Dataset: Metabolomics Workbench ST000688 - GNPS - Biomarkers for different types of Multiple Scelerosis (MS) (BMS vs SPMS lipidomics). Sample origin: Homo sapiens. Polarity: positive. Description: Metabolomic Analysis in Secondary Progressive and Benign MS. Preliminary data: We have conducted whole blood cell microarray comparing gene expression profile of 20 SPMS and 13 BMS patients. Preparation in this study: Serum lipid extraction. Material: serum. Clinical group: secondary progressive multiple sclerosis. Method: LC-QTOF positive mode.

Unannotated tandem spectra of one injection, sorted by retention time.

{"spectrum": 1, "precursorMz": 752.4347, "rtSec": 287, "peak_list": [[86.097, 5], [132.138, 100], [184.072, 5], [579.539, 2], [643.283, 10], [735.550, 4], [752.439, 96]]}

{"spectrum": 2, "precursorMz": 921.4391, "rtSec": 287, "peak_list": [[301.140, 14], [643.290, 100], [921.443, 59]]}

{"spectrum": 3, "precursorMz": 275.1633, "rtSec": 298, "peak_list": [[54.987, 12], [88.111, 21], [113.951, 35], [128.954, 36], [131.962, 33], [141.955, 14], [145.081, 16], [154.978, 55], [155.000, 33], [176.112, 13], [214.962, 24], [215.033, 38], [215.103, 19], [217.174, 10], [232.192, 15], [256.961, 100], [257.004, 21], [258.071, 21]]}

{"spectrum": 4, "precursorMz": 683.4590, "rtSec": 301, "peak_list": [[59.063, 6], [264.269, 1], [265.273, 2], [452.361, 1], [500.443, 4], [503.504, 1], [563.296, 1], [623.315, 8], [623.419, 1], [623.434, 2], [623.458, 2], [624.430, 5], [629.270, 2], [645.411, 2], [683.460, 100]]}

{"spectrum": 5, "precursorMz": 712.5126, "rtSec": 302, "peak_list": [[59.064, 1], [88.113, 7], [184.074, 6], [527.482, 2], [537.341, 3], [592.963, 2], [652.164, 3], [653.417, 1], [653.468, 2], [654.471, 1], [712.515, 100]]}

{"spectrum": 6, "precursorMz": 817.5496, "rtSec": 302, "peak_list": [[163.111, 7], [179.106, 2], [184.072, 1], [219.174, 31], [364.188, 1], [470.228, 3], [526.289, 2], [576.271, 8], [582.356, 1], [632.331, 21], [688.394, 18], [744.464, 4], [800.518, 3], [817.547, 100]]}

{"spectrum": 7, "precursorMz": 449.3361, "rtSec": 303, "peak_list": [[59.062, 100], [389.340, 6], [417.378, 4], [431.428, 4], [449.337, 80]]}

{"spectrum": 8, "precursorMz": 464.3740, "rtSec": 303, "peak_list": [[74.098, 58], [88.113, 1], [88.123, 5], [149.024, 10], [171.136, 12], [341.021, 4], [417.320, 2], [419.313, 4], [423.318, 2], [423.339, 2], [441.394, 5], [446.372, 15], [446.404, 2], [447.344, 10], [447.393, 4], [464.377, 100]]}

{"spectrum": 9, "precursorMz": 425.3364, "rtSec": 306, "peak_list": [[57.072, 1], [71.097, 1], [88.113, 9], [393.337, 5], [425.341, 100]]}

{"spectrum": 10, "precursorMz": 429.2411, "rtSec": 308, "peak_list": [[88.110, 3], [125.057, 2], [165.091, 23], [187.144, 4], [205.115, 1], [205.124, 5], [411.390, 4], [429.239, 100]]}

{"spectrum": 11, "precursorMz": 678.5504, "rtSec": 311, "peak_list": [[124.999, 1], [184.073, 31], [185.075, 14], [186.077, 14], [187.080, 2], [660.537, 2], [678.552, 100]]}

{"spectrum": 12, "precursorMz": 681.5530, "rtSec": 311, "peak_list": [[468.474, 3], [474.466, 2], [492.476, 1], [498.484, 19], [622.477, 35], [681.550, 100]]}
